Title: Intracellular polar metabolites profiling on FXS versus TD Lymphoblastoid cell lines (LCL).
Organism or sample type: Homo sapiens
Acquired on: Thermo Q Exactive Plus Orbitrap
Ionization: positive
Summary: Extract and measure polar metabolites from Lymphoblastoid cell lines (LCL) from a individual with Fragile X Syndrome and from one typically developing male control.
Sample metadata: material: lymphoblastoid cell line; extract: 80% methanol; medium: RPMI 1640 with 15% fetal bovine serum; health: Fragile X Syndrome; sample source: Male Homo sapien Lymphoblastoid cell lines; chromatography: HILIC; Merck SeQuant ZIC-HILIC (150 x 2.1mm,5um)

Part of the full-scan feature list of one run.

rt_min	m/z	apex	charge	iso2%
12.07	130.154	5.7e4	-	-
12.07	204.007	3.6e4	-	-
12.07	383.217	3.5e4	-	-
12.07	227.164	3.1e4	-	-
12.07	131.081	2.9e4	-	-
12.09	142.948	2.8e5	-	-
12.12	130.154	5.1e4	-	-
12.12	221.017	3.8e4	-	-
12.12	357.933	3.0e4	-	-
12.12	186.185	2.2e4	-	-
12.14	238.188	2.9e4	-	-
12.14	112.039	2.6e4	-	-
12.14	126.103	2.5e4	-	-
12.17	159.116	3.1e4	-	-
12.17	377.228	2.5e4	-	-
12.17	140.071	2.2e4	-	-
12.19	75.094	2.7e4	-	-
12.22	255.097	6.4e4	-	-
12.22	177.102	4.3e4	-	-
12.22	121.076	2.7e4	-	-
12.22	87.056	2.4e4	-	-
12.22	246.169	2.2e4	-	-
12.22	92.071	2.2e4	-	-
12.24	207.138	2.9e4	-	-
12.24	126.128	2.6e4	-	-
12.24	225.148	2.4e4	-	-
12.24	225.185	2.3e4	-	-
12.26	74.072	3.8e4	-	-
12.26	281.938	2.9e4	-	-
12.26	222.148	2.7e4	-	-
12.26	124.052	2.3e4	-	-
12.29	245.135	1.3e5	-	-
12.29	242.999	6.7e4	-	-
12.29	389.345	2.6e4	-	-
12.29	297.916	2.3e4	-	-
12.31	152.057	8.6e4	-	-
12.31	153.102	3.1e4	-	-
12.31	260.997	2.7e4	-	-
12.31	187.144	2.4e4	-	-
12.31	212.128	2.2e4	-	-
12.34	182.117	3.0e4	-	-
12.34	102.055	2.9e4	-	-
12.34	312.238	2.8e4	-	-
12.34	103.095	2.8e4	-	-
12.34	160.133	2.4e4	-	-
12.34	157.028	2.2e4	-	-
12.34	111.081	2.2e4	-	-
12.36	186.912	2.7e4	-	-
12.36	169.097	2.1e4	-	-
12.39	146.092	2.6e4	-	-
12.39	105.074	2.1e4	-	-
12.41	244.033	5.0e4	-	-
12.41	180.904	3.2e4	-	-
12.41	221.074	2.6e4	-	-
12.41	300.201	2.5e4	-	-
12.41	225.148	2.5e4	-	-
12.41	105.104	2.3e4	-	-
12.44	160.076	9.8e4	-	-
12.44	190.126	3.3e4	-	-
12.44	188.176	2.4e4	-	-
12.46	130.154	5.9e4	-	-
12.46	205.004	4.3e4	-	-
12.46	81.070	3.9e4	-	-
12.46	228.195	2.7e4	-	-
12.46	377.228	2.6e4	-	-
12.46	259.190	2.1e4	-	-
12.48	187.108	2.9e4	-	-
12.48	302.196	2.8e4	-	-
12.48	220.177	2.7e4	-	-
12.51	161.111	4.0e4	-	-
12.51	155.081	3.5e4	-	-
12.51	200.201	2.6e4	-	-
12.51	139.075	2.6e4	-	-
12.51	166.097	2.4e4	-	-
12.51	170.154	2.3e4	-	-
12.51	192.102	2.3e4	-	-
12.53	250.051	7.7e4	-	-
12.53	284.960	2.8e4	-	-
12.53	104.104	2.2e4	-	-
12.56	246.181	1.8e5	-	-
12.56	366.040	6.1e4	-	-
12.56	138.066	3.4e4	-	-
12.56	429.278	3.1e4	-	-
12.56	131.089	2.5e4	-	-
12.56	237.169	2.4e4	-	-
12.58	344.058	2.6e5	1	-
12.58	367.134	1.9e5	-	-
12.58	130.154	6.2e4	-	-
12.58	304.066	5.6e4	-	-
12.58	313.175	3.0e4	-	-
12.58	360.032	2.9e4	-	-
12.61	385.072	2.7e4	-	-
12.63	828.254	3.6e4	-	-
12.65	92.071	2.6e4	-	-
12.68	126.128	2.2e4	-	-
12.70	211.133	3.5e4	-	-
12.70	122.060	3.3e4	-	-
12.70	177.127	3.2e4	-	-
12.70	116.053	2.5e4	-	-
12.70	204.123	2.3e4	-	-
12.70	281.938	2.1e4	-	-
12.73	130.163	6.2e4	-	-
12.73	212.105	4.2e4	-	-
12.73	226.122	3.7e4	-	-
12.73	133.076	2.7e4	-	-
12.73	223.118	2.3e4	-	-
12.73	168.065	2.0e4	-	-
12.75	303.920	5.1e4	-	-
12.75	124.044	4.7e4	-	-
12.75	79.022	3.2e4	-	-
12.75	112.095	3.0e4	-	-
12.75	379.915	2.8e4	-	-
12.78	220.925	3.6e4	-	-
12.78	121.076	2.6e4	-	-
12.78	188.176	2.6e4	-	-
12.78	482.405	2.5e4	-	-
12.78	254.175	2.2e4	-	-
12.78	204.086	2.2e4	-	-
12.80	201.972	9.3e4	-	-
12.80	186.912	3.1e4	-	-
12.80	137.065	2.8e4	-	-
12.80	143.107	2.7e4	-	-
12.80	130.144	2.6e4	-	-
12.80	88.048	2.3e4	-	-
12.82	135.080	2.8e4	-	-
12.82	111.081	2.3e4	-	-
12.82	103.955	2.2e4	-	-
12.85	223.954	9.9e4	-	-
12.85	130.154	6.4e4	-	-
12.85	117.066	3.2e4	-	-
12.85	288.253	3.1e4	-	-
12.85	114.111	3.1e4	-	-
12.85	130.166	2.9e4	-	-
12.85	258.206	2.8e4	-	-
12.85	152.082	2.5e4	-	-
12.85	219.983	2.5e4	-	-
12.87	217.950	4.6e4	-	-
12.87	246.242	3.3e4	-	-
12.87	210.149	3.0e4	-	-
12.87	312.238	2.5e4	-	-
12.87	158.922	2.3e4	-	-
12.87	182.154	2.2e4	-	-
12.90	138.128	2.6e4	-	-
12.97	112.095	2.2e4	-	-
13.00	104.111	4.3e4	-	-
13.00	110.097	3.0e4	-	-
13.00	103.095	2.8e4	-	-
13.00	180.904	2.0e4	-	-
13.02	158.092	1.0e5	-	-
13.02	175.125	7.6e4	-	-
13.02	212.105	3.9e4	-	-
13.02	290.269	2.7e4	-	-
13.04	197.101	1.9e5	-	-
13.04	175.129	3.9e4	-	-
13.04	246.170	2.7e4	-	-
13.04	228.123	2.5e4	-	-
13.04	170.154	2.2e4	-	-
13.07	112.112	4.5e4	-	-
13.07	317.059	3.3e4	-	-
13.07	171.157	2.8e4	-	-
13.07	213.148	2.6e4	-	-
13.09	176.116	2.2e5	-	-
13.09	386.206	1.3e5	-	-
13.09	219.109	1.2e5	-	-
13.09	130.164	6.8e4	-	-
13.09	238.115	4.9e4	-	-
13.09	295.078	3.1e4	-	-
13.09	259.963	2.9e4	-	-
13.09	223.180	2.9e4	-	-
13.09	225.148	2.9e4	-	-
13.09	236.149	2.8e4	-	-
13.09	126.128	2.5e4	-	-
13.09	140.143	2.4e4	-	-
13.09	95.050	2.4e4	-	-
13.12	130.098	1.0e5	-	-
13.12	219.083	6.1e4	-	-
13.12	237.081	3.8e4	-	-
13.12	317.047	3.2e4	-	-
13.12	244.190	3.2e4	-	-
13.12	153.033	2.2e4	-	-
13.12	238.188	2.1e4	-	-
13.14	170.096	4.1e4	-	-
13.14	215.223	3.9e4	-	-
13.14	280.162	3.6e4	-	-
13.14	190.126	3.3e4	-	-
13.14	224.164	3.1e4	-	-
13.14	208.133	2.9e4	-	-
13.17	151.096	3.5e5	-	-
13.17	710.220	9.8e4	-	-
13.17	133.086	3.9e4	-	-
13.17	175.096	3.3e4	-	-
13.17	150.112	2.8e4	-	-
13.17	254.175	2.7e4	-	-
13.17	140.021	2.1e4	-	-
13.21	322.965	2.7e4	-	-
13.21	241.184	2.5e4	-	-
13.21	302.196	2.1e4	-	-
13.21	187.144	2.1e4	-	-
13.24	212.084	4.0e4	-	-
13.24	135.080	3.9e4	-	-
13.24	284.961	3.0e4	-	-
13.24	222.149	2.8e4	-	-
13.26	187.108	3.1e4	-	-
13.26	131.082	2.5e4	-	-
13.26	137.065	2.4e4	-	-
13.29	176.143	2.9e4	-	-
13.31	127.112	3.5e4	-	-
13.31	828.421	3.5e4	-	-
13.31	322.274	3.2e4	-	-
13.31	238.180	2.7e4	-	-
13.31	154.134	2.7e4	-	-
13.31	190.122	2.1e4	-	-
13.34	313.175	3.4e4	-	-
13.34	221.017	3.2e4	-	-
13.34	252.144	3.1e4	-	-
13.34	87.056	3.0e4	-	-
13.34	91.030	2.3e4	-	-
13.34	196.133	2.3e4	-	-
13.36	104.104	3.8e4	-	-
13.36	223.169	3.2e4	-	-
13.38	212.105	3.8e4	-	-
13.38	112.095	3.3e4	-	-
13.38	171.157	2.8e4	-	-
13.38	212.128	2.4e4	-	-
13.38	126.078	2.2e4	-	-
13.38	256.263	2.1e4	-	-
13.41	254.175	2.8e4	-	-
13.41	236.164	2.6e4	-	-
13.41	258.206	2.4e4	-	-
13.41	185.128	2.4e4	-	-
13.41	153.033	2.3e4	-	-
13.43	104.111	3.3e4	-	-
13.43	117.091	2.9e4	-	-
13.46	245.136	1.4e5	-	-
13.46	130.162	1.4e5	-	-
13.46	289.162	1.1e5	-	-
13.46	157.079	4.7e4	-	-
13.46	261.109	4.6e4	-	-
13.46	180.904	3.6e4	-	-
13.46	389.345	3.1e4	-	-
13.46	122.060	3.0e4	-	-
13.46	204.123	2.8e4	-	-
13.46	165.102	2.8e4	-	-
13.46	312.238	2.6e4	-	-
13.46	208.133	2.4e4	-	-
13.48	171.102	2.9e4	-	-
13.48	523.998	2.8e4	-	-
13.48	259.963	2.6e4	-	-
13.48	95.050	2.1e4	-	-
13.51	130.154	5.4e4	-	-
13.51	166.097	2.8e4	-	-
13.51	225.185	2.7e4	-	-
13.51	126.103	2.7e4	-	-
13.53	142.052	2.8e4	-	-
13.53	143.107	2.5e4	-	-
13.53	133.097	2.4e4	-	-
13.53	115.076	2.2e4	-	-
13.55	286.958	3.5e4	-	-
13.55	147.055	3.0e4	-	-
13.55	133.076	2.8e4	-	-
13.58	827.921	5.0e4	-	-
13.58	140.118	4.0e4	-	-
13.58	199.170	2.7e4	-	-
13.58	300.202	2.3e4	-	-
13.60	189.135	5.0e4	-	-
13.60	157.028	3.1e4	-	-
13.60	103.095	2.4e4	-	-
13.63	203.175	7.2e4	-	-
13.63	123.092	3.0e4	-	-
13.63	120.081	2.9e4	-	-
13.63	126.128	2.7e4	-	-
13.63	119.040	2.6e4	-	-
13.63	131.082	2.6e4	-	-
13.63	152.082	2.5e4	-	-
13.63	260.997	2.1e4	-	-
13.65	200.201	2.9e4	-	-
13.65	204.087	2.6e4	-	-
13.65	228.123	2.5e4	-	-
13.65	182.154	2.4e4	-	-
13.65	238.188	2.4e4	-	-
13.68	171.138	3.0e4	-	-
13.68	221.074	2.8e4	-	-
13.68	290.269	2.7e4	-	-
13.68	165.091	2.6e4	-	-
13.68	244.902	2.1e4	-	-
13.70	298.237	2.9e4	-	-
13.70	187.108	2.8e4	-	-
13.70	204.007	2.4e4	-	-
13.73	130.154	6.1e4	-	-
13.73	246.170	2.8e4	-	-
13.73	155.081	2.7e4	-	-
13.73	254.175	2.5e4	-	-
13.75	220.178	3.8e4	-	-
13.75	286.958	3.5e4	-	-
13.75	169.097	3.3e4	-	-
13.75	188.092	3.3e4	-	-
13.75	138.128	3.0e4	-	-
13.75	114.111	2.8e4	-	-
13.75	152.100	2.8e4	-	-
13.75	383.217	2.7e4	-	-
13.75	192.102	2.5e4	-	-
13.75	182.024	2.4e4	-	-
13.75	202.167	2.3e4	-	-
13.77	288.253	3.4e4	-	-
13.77	199.133	2.8e4	-	-
13.77	284.961	2.6e4	-	-
13.80	223.117	2.5e4	-	-
13.82	94.045	3.8e4	-	-
13.82	246.242	2.5e4	-	-
13.82	226.936	2.3e4	-	-
13.85	429.278	3.1e4	-	-
13.85	219.989	3.0e4	-	-
13.85	340.267	2.6e4	-	-
13.87	96.064	2.7e4	-	-
13.87	313.175	2.6e4	-	-
13.90	130.154	7.2e4	-	-
13.90	190.126	4.1e4	-	-
13.90	297.242	3.4e4	-	-
13.90	214.180	2.3e4	-	-
13.90	241.184	2.1e4	-	-
13.92	216.123	3.2e4	-	-
13.92	228.196	3.1e4	-	-
13.92	195.974	2.6e4	-	-
13.92	178.086	2.4e4	-	-
13.92	171.157	2.4e4	-	-
13.92	102.055	2.1e4	-	-
13.94	710.363	3.7e4	-	-
13.94	312.238	2.8e4	-	-
13.94	209.138	2.7e4	-	-
13.94	239.932	2.2e4	-	-
13.97	710.218	4.8e4	-	-
13.97	152.082	2.8e4	-	-
13.97	95.050	2.5e4	-	-
13.99	126.128	2.2e4	-	-
13.99	190.159	2.1e4	-	-
13.99	146.092	1.8e4	-	-
14.02	828.254	4.4e4	-	-
14.04	710.076	7.5e4	-	-
14.04	117.066	3.9e4	-	-
14.04	176.143	3.1e4	-	-
14.04	273.189	2.3e4	-	-
14.07	358.233	3.5e4	-	-
14.07	204.087	2.5e4	-	-
14.09	205.004	3.1e4	-	-
14.09	143.107	2.4e4	-	-
14.09	285.181	2.2e4	-	-
14.09	251.164	2.1e4	-	-
14.11	224.164	3.4e4	-	-
14.11	223.169	3.0e4	-	-
14.11	171.157	2.7e4	-	-
14.11	300.201	2.6e4	-	-
14.11	140.118	2.6e4	-	-
14.11	508.003	2.6e4	-	-
14.14	827.920	4.0e4	-	-
14.14	213.148	2.8e4	-	-
14.14	165.112	2.5e4	-	-
14.14	186.185	2.4e4	-	-
14.14	225.148	2.0e4	-	-
14.16	145.108	3.6e4	-	-
14.16	302.196	3.0e4	-	-
14.16	246.242	2.5e4	-	-
14.16	157.028	2.5e4	-	-
14.16	199.170	2.4e4	-	-
14.16	160.133	2.4e4	-	-
14.19	130.154	7.2e4	-	-
14.19	130.155	6.2e4	-	-
14.19	171.141	2.9e4	-	-
14.19	228.123	2.1e4	-	-
14.19	151.075	2.0e4	-	-
14.21	127.112	3.6e4	-	-
14.21	219.989	2.8e4	-	-
14.24	828.087	3.2e4	-	-
14.24	110.097	2.9e4	-	-
14.24	237.169	2.3e4	-	-
14.24	203.183	1.9e4	-	-
14.26	207.138	3.6e4	-	-
14.26	222.149	3.1e4	-	-
14.26	185.128	2.5e4	-	-
14.26	190.122	2.4e4	-	-
14.26	116.053	2.1e4	-	-
14.26	199.015	2.1e4	-	-
14.29	117.074	2.7e4	-	-
14.31	123.092	3.3e4	-	-
14.31	290.269	2.8e4	-	-
14.31	164.070	2.4e4	-	-
14.31	179.107	2.1e4	-	-
14.33	114.111	2.9e4	-	-
14.36	131.082	3.2e4	-	-
14.36	171.157	2.7e4	-	-
14.36	145.101	2.5e4	-	-
14.36	251.200	2.4e4	-	-
14.36	183.149	2.2e4	-	-
14.36	205.086	2.2e4	-	-
14.38	124.044	4.3e4	-	-
14.38	73.085	3.5e4	-	-
14.38	176.143	3.4e4	-	-
14.38	238.180	2.8e4	-	-
14.38	383.217	2.7e4	-	-
14.38	136.950	2.7e4	-	-
14.38	220.925	2.4e4	-	-
